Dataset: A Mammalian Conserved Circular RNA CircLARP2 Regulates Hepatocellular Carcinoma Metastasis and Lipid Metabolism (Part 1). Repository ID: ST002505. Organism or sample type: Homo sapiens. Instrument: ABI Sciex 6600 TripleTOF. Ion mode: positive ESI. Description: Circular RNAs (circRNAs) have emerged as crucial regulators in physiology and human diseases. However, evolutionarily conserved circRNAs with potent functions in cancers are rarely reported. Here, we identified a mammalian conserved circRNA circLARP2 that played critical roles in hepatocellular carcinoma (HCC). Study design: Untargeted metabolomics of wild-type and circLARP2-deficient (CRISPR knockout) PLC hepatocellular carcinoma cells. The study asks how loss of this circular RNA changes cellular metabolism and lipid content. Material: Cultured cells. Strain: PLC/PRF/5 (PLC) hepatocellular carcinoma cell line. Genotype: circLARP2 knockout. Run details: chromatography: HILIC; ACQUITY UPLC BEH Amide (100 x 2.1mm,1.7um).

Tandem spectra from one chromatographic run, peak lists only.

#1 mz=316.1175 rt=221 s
44.053; 179
72.082; 179
86.093; 536
86.099; 179
91.054; 357
96.041; 536
96.054; 357
100.017; 714
107.050; 179
114.039; 179
119.043; 357
119.051; 179
123.039; 357
130.068; 357
134.062; 179
136.076; 999
146.056; 179
157.119; 179
157.134; 536
157.147; 179
170.057; 357
175.046; 179
180.064; 179
183.061; 179
188.063; 179
188.082; 179
199.073; 179
203.056; 357
212.071; 179
213.064; 179
213.085; 357
215.071; 179
225.045; 179
225.097; 179
245.074; 357
270.115; 357

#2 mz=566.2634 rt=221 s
84.043; 39
101.073; 58
104.053; 39
120.083; 623
146.063; 58
165.094; 136
174.058; 39
228.133; 123
229.110; 113
246.145; 201
248.142; 39
259.100; 77
276.137; 999
303.102; 39
303.112; 39
321.126; 189
338.158; 77
376.168; 96
376.190; 133
393.220; 110
449.163; 39
449.190; 39
548.238; 58

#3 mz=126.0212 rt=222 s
44.052; 999
70.065; 999
81.040; 999

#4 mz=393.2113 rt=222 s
71.029; 168
86.091; 168
105.083; 168
120.082; 999
137.041; 168
165.100; 336
179.049; 336
181.042; 336
183.109; 168
200.125; 336
228.120; 168
228.140; 168
242.087; 336
259.093; 168
259.111; 168
275.106; 503
276.116; 168

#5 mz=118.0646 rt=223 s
55.054; 749
58.068; 749
65.037; 250
76.923; 500
91.056; 999
118.067; 999

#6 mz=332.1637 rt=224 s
58.993; 61
67.054; 202
69.067; 200
76.020; 72
86.004; 450
91.056; 142
93.069; 230
95.084; 74
97.010; 584
97.063; 189
109.104; 286
116.016; 150
119.084; 258
135.084; 82
137.099; 767
143.024; 144
144.017; 61
151.064; 104
154.123; 972
162.020; 61
169.067; 493
171.151; 209
172.134; 61
177.073; 345
179.046; 88
183.149; 61
184.130; 211
189.026; 203
195.080; 360
212.112; 999
229.151; 635
240.113; 118
287.138; 100
298.108; 270
315.134; 61
332.164; 104

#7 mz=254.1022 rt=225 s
91.055; 135
107.048; 38
119.048; 202
123.042; 192
136.077; 999
147.038; 50
165.051; 38

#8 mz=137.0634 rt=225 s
53.041; 65
55.030; 46
65.040; 128
67.056; 120
77.039; 48
78.035; 383
79.042; 133
80.050; 35
82.038; 65
92.027; 61
92.049; 423
93.056; 130
94.041; 44
94.064; 999
108.047; 30
110.038; 150
119.037; 167
119.060; 31

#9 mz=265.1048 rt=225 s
70.032; 49
82.028; 246
84.048; 37
112.038; 49
136.059; 999
148.060; 75
178.073; 92
217.085; 37

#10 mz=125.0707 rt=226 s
42.034; 500
56.050; 500
81.043; 999
84.048; 999
96.069; 500
97.077; 999
125.068; 500

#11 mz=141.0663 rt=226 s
54.984; 999
67.026; 999
81.042; 999
95.055; 999
123.052; 999

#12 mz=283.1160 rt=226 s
122.072; 41
136.062; 999
151.095; 41
